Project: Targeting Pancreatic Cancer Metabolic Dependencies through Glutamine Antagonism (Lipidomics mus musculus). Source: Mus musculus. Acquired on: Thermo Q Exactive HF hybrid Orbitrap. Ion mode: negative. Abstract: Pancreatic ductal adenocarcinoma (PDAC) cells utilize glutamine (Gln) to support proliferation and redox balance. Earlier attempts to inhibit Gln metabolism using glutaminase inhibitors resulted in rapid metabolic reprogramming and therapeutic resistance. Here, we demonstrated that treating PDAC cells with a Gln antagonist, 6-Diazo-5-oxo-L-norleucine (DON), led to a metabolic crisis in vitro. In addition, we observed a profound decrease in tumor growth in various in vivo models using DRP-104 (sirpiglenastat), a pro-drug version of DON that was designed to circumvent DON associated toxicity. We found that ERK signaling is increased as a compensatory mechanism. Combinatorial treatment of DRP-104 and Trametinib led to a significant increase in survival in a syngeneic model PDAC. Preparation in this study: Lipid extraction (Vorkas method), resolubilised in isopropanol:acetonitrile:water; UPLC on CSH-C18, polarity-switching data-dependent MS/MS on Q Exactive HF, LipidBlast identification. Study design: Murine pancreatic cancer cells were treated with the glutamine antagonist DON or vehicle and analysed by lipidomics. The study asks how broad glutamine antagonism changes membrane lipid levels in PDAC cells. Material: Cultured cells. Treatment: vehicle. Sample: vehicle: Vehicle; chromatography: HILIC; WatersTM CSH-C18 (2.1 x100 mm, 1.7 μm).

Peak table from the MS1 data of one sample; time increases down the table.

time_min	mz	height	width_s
13.10	393.2954	1.1e4	29
13.10	1045.5557	1.0e4	5
13.10	946.5027	1.0e4	8
13.10	854.4703	9.6e3	6
13.10	1030.5030	8.6e3	5
13.10	1054.5478	8.6e3	8
13.10	960.5183	7.1e3	6
13.10	872.4986	6.9e3	10
13.10	830.5836	6.4e3	16
13.10	789.6137	6.2e3	8
13.12	836.5822	3.5e4	8
13.12	932.6011	2.2e4	8
13.12	918.5853	1.6e4	8
13.12	733.5399	1.5e4	13
13.12	1119.5596	1.2e4	6
13.12	826.5535	1.2e4	8
13.12	853.5724	1.1e4	9
13.12	1000.5871	9.4e3	6
13.12	860.5659	9.0e3	7
13.12	1201.5623	7.3e3	5
13.14	791.5649	2.7e4	10
13.14	660.4981	1.1e4	7
13.14	776.5451	8.3e3	9
13.14	1259.8010	7.6e3	5
13.16	407.1874	8.7e3	44
13.18	866.5930	5.3e4	6
13.18	849.5026	3.8e4	8
13.18	822.4834	3.0e4	9
13.18	928.5308	2.4e4	9
13.18	832.5123	2.3e4	8
13.18	914.5149	1.9e4	6
13.18	854.5936	1.7e4	12
13.18	827.5205	1.4e4	10
13.18	926.6505	1.2e4	6
13.18	996.5182	1.1e4	5
13.18	859.5719	1.1e4	6
13.18	884.4731	9.9e3	8
13.18	904.4865	9.8e3	6
13.18	931.5061	8.8e3	6
13.18	907.4612	8.6e3	8
13.18	1233.7854	8.1e3	5
13.18	824.4790	7.7e3	10
13.21	800.5822	5.8e4	12
13.21	837.5510	2.3e4	5
13.21	850.6192	1.6e4	5
13.21	802.5884	6.2e3	9
13.23	546.4661	5.7e4	7
13.23	875.5667	4.3e4	7
13.23	570.5106	3.9e4	7
13.23	710.5136	3.8e4	7
13.23	556.4948	2.3e4	5
13.23	892.6096	1.2e4	12
13.23	879.5874	8.9e3	7
13.23	510.4890	8.1e3	7
13.23	1026.6043	6.2e3	5
13.25	862.5978	3.2e4	7
13.25	860.5435	2.1e4	7
13.25	958.6165	2.0e4	11
13.25	944.6005	1.4e4	7
13.27	790.5402	7.0e4	11
13.27	760.5503	6.9e4	6
13.27	856.5692	4.7e4	6
13.27	353.3424	4.3e4	7
13.27	812.5463	4.1e4	7
13.27	842.5547	3.1e4	7
13.27	975.6272	3.1e4	7
13.27	777.5409	2.1e4	7
13.27	924.5577	1.6e4	4
13.27	938.5725	1.1e4	6
13.27	1029.6007	1.0e4	6
13.27	834.5265	9.7e3	10
13.27	948.5981	7.5e3	10
13.29	961.6118	4.5e4	6
13.29	896.5990	2.7e4	7
13.29	869.5793	2.5e4	7
13.29	737.5830	1.9e4	6
13.29	1043.6149	1.5e4	6
13.29	796.5990	1.2e4	7
13.29	686.5131	9.6e3	6
13.29	951.5823	8.8e3	7
13.29	978.6018	8.7e3	6
13.29	812.0343	8.3e3	6
13.32	726.5219	6.2e4	6
13.32	831.4915	4.5e4	6
13.32	810.5668	4.3e4	6
13.32	924.5955	3.1e4	7
13.32	914.5726	2.9e4	6
13.32	900.5564	2.9e4	6
13.32	814.5012	2.6e4	6
13.32	910.5204	2.5e4	7
13.32	906.5849	2.3e4	6
13.32	676.5291	2.3e4	6
13.32	754.5446	2.2e4	6
13.32	808.5253	2.0e4	6
13.32	908.5560	1.2e4	10
13.32	876.6344	1.2e4	6
13.32	968.5826	1.2e4	7
13.32	800.5388	1.1e4	6
13.32	374.3275	8.2e3	17
13.32	374.9921	6.5e3	23
13.34	886.5794	5.2e4	7
13.34	872.5640	3.7e4	7
13.34	828.5770	3.6e4	8
13.34	736.5298	3.0e4	8
13.34	780.5323	3.0e4	7
13.34	807.5518	2.8e4	10
13.34	954.5667	1.8e4	6
13.34	862.5355	1.4e4	6
13.34	730.5400	8.9e3	7
13.34	616.3529	7.7e3	11
13.34	351.0838	6.5e3	19
13.37	1013.5568	4.1e4	7
13.37	1095.5592	2.9e4	8
13.37	1003.5280	2.7e4	7
13.37	1030.5477	2.2e4	5
13.37	593.1611	1.2e4	42
13.37	747.4305	9.3e3	18
13.39	931.5534	4.8e4	7
13.39	1109.5751	3.0e4	7
13.39	1021.5557	2.4e4	5
13.39	961.5368	2.0e4	5
13.39	983.5160	1.7e4	7
13.39	932.6004	1.7e4	5
13.39	802.5892	1.4e4	5
13.39	351.1447	9.5e3	32
13.39	853.5726	9.1e3	8
13.39	401.1431	7.4e3	25
13.39	379.1563	6.8e3	31
13.39	506.1479	6.6e3	15
13.41	617.5112	2.2e4	5
13.41	836.5811	2.2e4	8
13.41	798.5657	1.8e4	5
13.41	820.5246	9.7e3	11
13.41	441.2874	8.4e3	17
13.41	750.5220	7.3e3	5
13.41	955.5929	7.1e3	14
13.43	901.5819	6.4e4	7
13.43	873.5870	5.9e4	14
13.43	835.5706	1.6e4	8
13.43	840.5158	1.1e4	5
13.43	846.6239	8.8e3	7
13.43	893.6112	8.5e3	5
13.43	918.5874	7.8e3	8
13.43	412.1452	7.4e3	14
13.46	854.5926	5.6e4	7
13.46	572.4815	5.4e4	8
13.46	854.5328	5.1e4	8
13.46	875.5663	2.7e4	5
13.46	822.5274	2.2e4	11
13.46	857.5071	1.9e4	6
13.46	830.5544	1.8e4	8
13.46	837.5136	1.7e4	20
13.46	830.4889	1.3e4	5
13.46	902.5286	1.3e4	8
13.46	495.2251	8.8e3	19
13.46	420.2425	7.5e3	27
13.48	912.5954	4.6e4	7
13.48	568.4945	4.6e4	5
13.48	596.5262	4.3e4	8
13.48	560.4625	3.1e4	5
13.48	898.5801	2.9e4	7
13.48	806.5479	2.7e4	7
13.48	912.5565	2.4e4	10
13.48	994.5598	1.8e4	8
13.48	1008.5762	1.7e4	11
13.48	683.5026	1.6e4	11
13.48	734.5137	1.6e4	6
13.48	904.5282	1.4e4	5
13.48	709.5174	1.2e4	10
13.48	847.5448	1.1e4	14
13.48	409.2910	7.4e3	12
13.50	873.5231	7.3e4	7
13.50	926.5724	7.1e4	10
13.50	702.5448	6.4e4	7
13.50	834.5406	5.9e4	8
13.50	861.5593	5.3e4	13
13.50	868.4858	5.3e4	7
13.50	876.6129	4.5e4	7
13.50	940.5874	4.4e4	10
13.50	895.5042	4.3e4	7
13.50	974.5331	3.4e4	6
13.50	934.5710	2.7e4	7
13.50	776.1939	2.5e4	6
13.50	880.6087	2.2e4	9
13.50	972.8009	2.2e4	10
13.50	1000.8322	2.1e4	7
13.50	776.9618	2.1e4	13
13.50	1022.5911	1.6e4	7
13.50	916.5443	1.6e4	14
13.50	929.5463	1.3e4	16
13.50	994.7489	1.3e4	14
13.50	418.3254	9.3e3	18
13.50	874.5581	7.6e3	13
13.50	1054.8038	7.5e3	7
13.52	846.5039	6.7e4	7
13.52	878.5144	2.5e4	7
13.52	493.3652	2.5e4	39
13.52	968.5166	2.2e4	6
13.52	826.5587	1.7e4	13
13.52	686.5131	1.2e4	7
13.52	383.1747	1.0e4	24
13.52	370.1694	9.5e3	25
13.52	786.5026	8.7e3	9
13.52	918.5431	7.8e3	8
13.55	899.6028	5.4e4	6
13.55	724.5302	4.5e4	9
13.55	912.5351	3.1e4	5
13.55	393.2940	2.5e4	37
13.55	846.5270	2.2e4	9
13.55	820.6082	2.1e4	6
13.55	990.6041	1.7e4	6
13.55	534.2842	1.2e4	41
13.55	389.2909	1.1e4	25
13.55	539.3372	1.1e4	30
13.55	658.3669	1.1e4	35
13.55	737.4279	8.3e3	23
13.55	947.5402	8.1e3	14
13.55	957.5682	7.4e3	13
13.55	369.3009	6.4e3	11
13.58	833.5072	5.7e4	7
13.58	966.6038	2.5e4	6
13.58	739.4438	1.6e4	58
13.58	657.4870	1.3e4	12
13.58	938.5726	1.2e4	7
13.58	851.5660	1.2e4	6
13.58	726.5129	1.1e4	10
13.58	861.5883	9.8e3	18
13.60	760.5506	3.9e4	17
13.60	715.5118	2.8e4	9
13.60	860.5587	2.6e4	12
13.60	728.5605	2.5e4	6
13.60	952.5882	2.5e4	6
13.60	837.5428	2.0e4	12
13.60	687.4978	1.9e4	10
13.60	469.2657	1.6e4	39
13.60	786.5658	1.4e4	12
13.60	882.5839	1.1e4	14
13.60	659.4025	6.8e3	10
13.62	971.5848	5.0e4	9
13.62	633.4868	3.8e4	7
13.62	473.3998	3.0e4	7
13.62	910.5748	2.9e4	8
13.62	1002.6040	2.9e4	6
13.62	937.5920	2.4e4	6
13.62	1016.6196	2.4e4	6
13.62	482.3333	2.2e4	49
13.62	842.5328	2.1e4	8
13.62	495.2251	1.3e4	15
13.62	940.5613	1.2e4	6
13.62	466.3021	1.2e4	41
13.62	351.0837	1.0e4	14
13.62	360.1873	9.6e3	12
13.62	435.3320	7.2e3	13
13.65	406.1417	6.0e4	349
13.65	801.5655	2.4e4	18
13.65	697.5056	1.4e4	5
13.65	507.1463	8.4e3	36
13.65	634.3453	7.9e3	25
13.65	505.5775	7.6e3	21
13.67	864.6128	5.3e4	7
13.67	960.6318	2.8e4	6
13.67	836.5055	2.6e4	7
13.67	782.4680	2.4e4	5
13.67	881.6057	2.1e4	7
13.67	757.4753	1.9e4	8
13.67	413.2221	1.9e4	74
13.67	447.0639	1.6e4	64
13.67	902.6495	1.2e4	8
13.67	1001.8356	1.2e4	17
13.67	393.1719	1.1e4	60
13.67	649.3738	9.0e3	28
13.67	407.1873	8.7e3	9
13.67	700.4134	6.9e3	21
13.70	648.4981	6.2e4	5
13.70	901.5817	5.0e4	8
13.70	822.6144	2.7e4	12
13.70	880.5036	2.6e4	5
13.70	561.3034	2.1e4	34
13.70	819.6397	1.9e4	20
13.70	889.4949	1.9e4	7
13.70	586.3271	1.8e4	11
13.70	650.3682	1.2e4	20
13.70	645.5317	8.0e3	10
13.70	789.4779	8.0e3	11
13.70	704.4063	6.7e3	15
13.70	441.2801	6.5e3	11
13.72	918.6243	4.9e4	5
13.72	924.5956	3.6e4	5
13.72	790.5379	3.3e4	5
13.72	761.5330	2.2e4	5
13.72	409.2447	1.9e4	174
13.72	841.5807	1.6e4	7
13.72	741.5064	1.5e4	8
13.72	747.4307	1.3e4	17
13.72	915.5107	1.2e4	13
13.72	515.2577	9.8e3	43
13.72	523.2564	6.9e3	8
13.74	833.5069	7.3e4	7
13.74	774.5662	4.4e4	8
13.74	805.6059	4.1e4	8
13.74	912.5358	4.0e4	7
13.74	806.4882	4.0e4	7
13.74	751.5374	3.9e4	5
13.74	780.5174	3.6e4	7
13.74	816.5173	3.4e4	5
13.74	816.5672	2.7e4	6
13.74	886.6073	2.2e4	5
13.74	898.5204	2.0e4	5
13.74	848.5440	1.8e4	7
13.74	708.5280	1.7e4	25
13.74	1053.5883	1.3e4	13
13.74	998.8166	1.2e4	14
13.74	487.2265	1.1e4	28
13.74	391.4263	9.4e3	38
13.74	863.5308	9.1e3	17
13.74	696.4272	9.0e3	18
13.76	685.5184	5.8e4	8
13.76	633.3434	2.4e4	35
13.76	472.2402	1.8e4	63
13.76	501.2422	1.6e4	18
13.76	381.1658	1.5e4	18
13.76	709.5179	1.5e4	6
13.76	358.9947	1.2e4	15
13.76	509.1472	1.1e4	36
13.76	440.9980	8.7e3	7
13.76	463.0125	8.5e3	7
13.76	976.6249	8.2e3	5
13.76	434.9806	6.6e3	12
13.78	871.6169	4.8e4	6
13.78	951.6148	1.6e4	6
13.78	936.5954	1.6e4	10
13.78	529.2730	1.1e4	15
13.78	589.5159	7.8e3	14
13.81	830.6193	6.8e4	18
13.81	759.4910	4.8e4	5
13.81	675.3901	4.8e4	35
13.81	910.6170	4.0e4	19
13.81	942.5672	3.3e4	4
13.81	769.5357	3.3e4	5
13.81	838.5204	3.2e4	7
13.81	742.5014	2.4e4	5
13.81	896.6015	2.1e4	19
13.81	363.2516	8.9e3	12
13.85	701.5948	5.8e4	60
13.85	888.5350	5.6e4	4
13.85	413.1436	4.8e4	88
13.85	410.1440	4.3e4	348
13.85	822.5280	1.3e4	10
13.85	539.5046	1.2e4	29
13.85	353.0026	9.0e3	20
13.88	1014.8116	6.9e4	7
13.88	968.5827	6.5e4	9
13.88	1042.8416	5.8e4	7
13.88	835.5224	5.1e4	7
13.88	403.3067	4.9e4	65
13.88	856.5428	4.3e4	11
13.88	612.3947	3.5e4	20
13.88	484.2132	3.4e4	10
13.88	641.4460	3.4e4	16
13.88	879.5263	1.6e4	15
13.88	955.5696	1.4e4	9
13.88	412.2164	1.3e4	32
13.88	641.3768	1.3e4	8
13.88	383.1744	1.1e4	12
13.88	651.9129	9.2e3	15
13.88	579.4131	8.5e3	12
13.92	468.3149	7.0e4	48
13.92	440.2837	6.5e4	45
13.92	858.5632	5.8e4	9
13.92	358.1511	5.8e4	61
13.92	373.0450	2.8e4	50
13.92	658.4002	2.8e4	27
13.92	521.3697	2.5e4	15
13.92	365.2331	2.5e4	12
13.92	614.3913	2.4e4	10
13.92	630.3687	2.2e4	17
13.92	379.2520	2.2e4	14
13.92	535.3857	2.1e4	19
13.92	570.3476	1.5e4	39
13.92	649.5534	1.3e4	18
13.92	657.5864	1.3e4	29
13.92	505.1717	1.1e4	50
13.95	950.6114	6.7e4	10
13.95	393.3739	6.6e4	9
13.95	1068.8578	5.6e4	6
13.95	802.5629	5.3e4	13
13.95	1040.8276	5.2e4	6
13.95	417.3222	4.9e4	27
13.95	729.6260	4.8e4	61
13.95	672.4159	4.5e4	56
13.95	411.1416	4.0e4	63
13.95	564.3444	3.5e4	55
13.95	393.2942	3.2e4	42
13.95	463.3462	3.1e4	28
13.95	512.2446	2.9e4	13
13.95	435.3146	2.7e4	18
13.95	687.5790	2.5e4	44
13.95	407.2834	2.1e4	22
13.95	353.2162	2.0e4	17
13.95	629.5550	1.8e4	12
